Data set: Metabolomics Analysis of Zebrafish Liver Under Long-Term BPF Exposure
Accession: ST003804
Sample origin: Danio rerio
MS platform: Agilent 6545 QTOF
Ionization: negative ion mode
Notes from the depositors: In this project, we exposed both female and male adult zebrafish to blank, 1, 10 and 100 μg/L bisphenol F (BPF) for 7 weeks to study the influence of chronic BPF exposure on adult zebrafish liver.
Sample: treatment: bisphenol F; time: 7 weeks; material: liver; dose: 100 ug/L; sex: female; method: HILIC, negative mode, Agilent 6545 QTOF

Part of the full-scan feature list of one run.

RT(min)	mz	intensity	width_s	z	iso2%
4.44	343.1	1.8e3	7	1	-
4.46	277.0	6.4e2	10	-	-
4.49	125.0	8.8e4	22	1	3
4.49	128.0	1.6e4	5	1	-
4.49	448.1	8.9e2	5	-	-
4.49	322.1	7.0e2	6	-	-
4.51	315.0	2.7e3	5	-	-
4.51	144.0	7.8e2	6	-	-
4.53	146.0	2.9e3	7	-	-
4.53	187.1	9.3e2	6	-	-
4.53	138.0	7.2e2	6	-	-
4.54	189.0	9.5e3	7	1	-
4.54	179.1	3.6e3	7	-	-
4.54	203.0	5.5e2	5	-	-
4.56	151.0	7.0e2	11	-	-
4.56	115.1	5.0e2	12	-	-
4.56	218.0	5.0e2	5	-	-
4.56	149.0	4.8e2	5	-	-
4.58	148.0	1.3e3	6	-	-
4.58	150.0	5.8e2	8	-	-
4.61	272.9	2.6e3	10	-	-
4.61	115.1	4.3e2	6	-	-
4.63	78.9	7.5e3	8	-	-
4.63	270.9	3.0e3	9	-	-
4.63	252.9	2.7e3	8	1	-
4.63	300.0	5.8e2	27	-	-
4.64	80.9	8.9e3	8	-	-
4.64	254.9	3.2e3	8	1	-
4.64	203.1	1.8e3	9	-	-
4.64	140.9	1.2e3	8	-	-
4.64	142.9	1.0e3	7	-	-
4.64	332.9	5.0e2	7	-	-
4.66	302.0	4.6e2	10	-	-
4.71	202.1	2.2e3	9	-	-
4.71	115.1	5.7e2	10	-	-
4.71	366.1	4.3e2	9	-	-
4.72	116.9	9.2e2	10	-	-
4.72	171.0	6.5e2	27	-	-
4.72	153.0	5.9e2	4	-	-
4.72	167.9	4.3e2	10	-	-
4.74	173.0	2.4e3	6	-	-
4.74	194.9	1.3e3	14	-	-
4.74	171.0	7.9e2	9	-	-
4.74	154.9	4.8e2	4	-	-
4.76	88.0	4.9e2	7	-	-
4.77	105.0	1.8e3	7	-	-
4.79	171.1	1.8e3	9	-	-
4.82	210.9	2.1e3	11	-	-
4.82	346.9	6.4e2	14	-	-
4.82	348.9	5.9e2	20	-	-
4.84	208.9	5.1e3	9	1	-
4.84	173.1	2.3e3	7	-	-
4.84	286.9	6.6e2	8	-	-
4.86	227.0	5.7e3	11	1	-
4.86	229.0	1.9e3	11	-	-
4.86	132.0	1.8e3	8	-	-
4.86	175.1	1.3e3	7	-	-
4.86	246.1	1.1e3	10	-	-
4.86	245.1	6.3e2	6	-	-
4.86	256.1	5.0e2	12	-	-
4.87	97.0	1.6e4	8	-	-
4.87	99.0	5.0e3	8	-	-
4.87	134.9	1.3e3	9	-	-
4.87	212.1	1.2e3	5	-	-
4.87	134.9	8.7e2	8	-	-
4.87	132.9	7.3e2	9	-	-
4.87	131.0	5.7e2	11	-	-
4.87	136.9	4.5e2	7	-	-
4.87	197.8	4.3e2	5	-	-
4.87	195.8	4.3e2	6	-	-
4.89	212.0	8.2e2	10	-	-
4.89	113.0	5.0e2	24	-	-
4.91	116.1	4.4e3	8	-	-
4.91	149.0	2.5e3	10	-	-
4.91	133.0	1.7e3	19	-	-
4.96	123.9	6.6e2	18	-	-
4.97	215.0	1.8e4	8	1	26
4.97	282.1	1.7e3	4	1	-
4.97	163.0	6.5e2	12	-	-
4.97	125.9	5.6e2	19	-	-
4.99	114.1	1.1e4	8	-	-
5.01	135.0	9.4e3	9	1	-
5.01	323.1	8.4e2	8	-	-
5.02	89.0	6.7e3	5	-	-
5.02	282.1	1.8e3	6	-	-
5.02	129.0	1.4e3	21	-	-
5.02	315.1	1.0e3	8	-	-
5.04	191.0	3.2e3	13	-	-
5.04	294.1	4.6e2	6	-	-
5.06	138.0	5.1e3	7	-	-
5.06	318.1	1.7e3	8	-	-
5.06	101.0	1.1e3	16	-	-
5.06	220.1	7.1e2	9	-	-
5.06	242.1	6.0e2	16	-	-
5.06	371.1	4.6e2	9	-	-
5.07	161.0	2.1e3	6	-	-
5.07	131.0	8.2e2	11	-	-
5.07	184.1	5.6e2	60	-	-
5.09	143.1	4.7e2	42	-	-
5.11	367.1	2.1e4	9	1	2
5.11	179.1	1.4e4	13	-	-
5.11	173.0	1.1e4	26	1	-
5.11	89.0	9.5e3	11	-	-
5.11	366.1	4.0e3	9	-	-
5.11	283.0	2.5e3	13	1	-
5.11	310.1	1.6e3	8	1	-
5.11	132.0	1.1e3	9	-	-
5.12	113.0	1.8e3	15	-	-
5.12	143.0	1.3e3	15	-	-
5.12	359.1	1.1e3	10	-	-
5.12	209.0	7.5e2	17	-	-
5.12	206.0	5.5e2	20	-	-
5.14	71.0	2.6e3	14	-	-
5.14	311.1	1.0e3	7	-	-
5.14	140.1	5.0e2	14	-	-
5.14	360.0	4.9e2	15	-	-
5.14	88.0	4.9e2	7	-	-
5.16	361.0	2.0e3	15	1	-
5.16	131.0	5.1e2	6	-	-
5.17	167.0	1.7e3	13	-	-
5.17	90.0	4.3e2	11	-	-
5.19	116.9	1.3e3	30	-	-
5.19	339.9	6.9e2	97	-	-
5.19	215.1	6.2e2	11	-	-
5.19	560.9	4.2e2	55	-	-
5.24	165.0	6.8e3	8	-	-
5.24	194.9	1.2e3	23	-	-
5.24	212.1	5.1e2	8	-	-
5.27	173.0	1.9e3	18	-	-
5.29	280.1	1.2e3	9	-	-
5.29	315.1	1.1e3	7	-	-
5.29	323.1	5.5e2	8	-	-
5.31	136.0	1.6e3	7	-	-
5.31	239.0	7.7e2	9	-	-
5.32	335.0	6.2e2	8	-	-
5.32	317.0	4.5e2	5	-	-
5.34	135.0	5.1e4	8	1	1
5.34	309.0	1.6e3	9	-	-
5.34	327.1	1.6e3	9	-	-
5.34	180.1	1.6e3	9	-	-
5.34	145.0	8.0e2	12	-	-
5.36	337.9	1.4e3	99	-	-
5.36	174.0	4.6e2	8	-	-
5.36	191.1	4.5e2	9	-	-
5.39	187.1	5.2e2	6	-	-
5.40	303.1	1.0e3	6	-	-
5.40	181.1	8.8e2	7	-	-
5.42	167.0	7.7e3	8	1	-
5.42	335.1	1.6e3	6	-	-
5.44	95.0	9.3e3	114	-	-
5.44	149.0	1.6e3	7	-	-
5.45	174.0	2.1e3	14	-	-
5.45	154.0	5.4e2	13	-	-
5.45	347.1	5.1e2	6	-	-
5.45	127.0	4.6e2	9	-	-
5.47	371.1	5.8e2	8	-	-
5.47	377.0	5.3e2	10	-	-
5.47	393.1	5.1e2	7	-	-
5.52	203.1	2.3e5	11	1	1
5.52	415.1	7.5e3	7	1	-
5.52	99.0	2.6e3	13	-	-
5.52	171.0	1.8e3	6	-	-
5.52	414.1	1.7e3	7	-	-
5.52	407.1	1.4e3	8	-	-
5.52	102.1	9.7e2	10	-	-
5.52	429.1	7.9e2	7	-	-
5.52	307.0	5.9e2	10	-	-
5.52	185.0	4.9e2	11	-	-
5.52	385.0	4.5e2	11	-	-
5.54	395.1	2.4e3	13	1	-
5.54	403.0	1.4e3	12	1	-
5.57	83.0	7.8e2	79	-	-
5.60	391.1	3.9e3	7	1	-
5.60	383.1	2.6e3	8	1	-
5.60	487.1	6.0e2	6	-	-
5.60	210.0	5.1e2	9	-	-
5.62	390.1	9.4e2	7	-	-
5.64	179.1	3.0e4	12	1	-
5.64	455.1	4.7e2	9	-	-
5.65	113.0	2.7e3	6	-	-
5.67	245.0	8.9e3	7	1	-
5.67	367.1	5.3e3	10	1	-
5.67	366.1	1.2e3	9	-	-
5.67	220.0	9.4e2	16	-	-
5.69	215.0	3.4e3	20	-	-
5.69	104.0	3.2e3	64	-	-
5.69	143.0	1.6e3	22	-	-
5.69	217.0	1.2e3	20	-	-
5.69	283.0	1.1e3	21	-	-
5.69	173.1	6.1e2	11	-	-
5.69	463.1	5.9e2	14	-	-
5.69	242.1	4.9e2	19	-	-
5.70	101.0	2.3e3	19	-	-
5.70	248.1	1.7e3	8	-	-
5.70	85.0	5.8e2	14	-	-
5.72	784.2	1.4e3	9	1	-
5.72	353.2	4.9e2	4	-	-
5.74	209.0	8.9e2	22	-	-
5.74	215.1	4.3e2	17	-	-
5.75	361.0	1.2e3	20	-	-
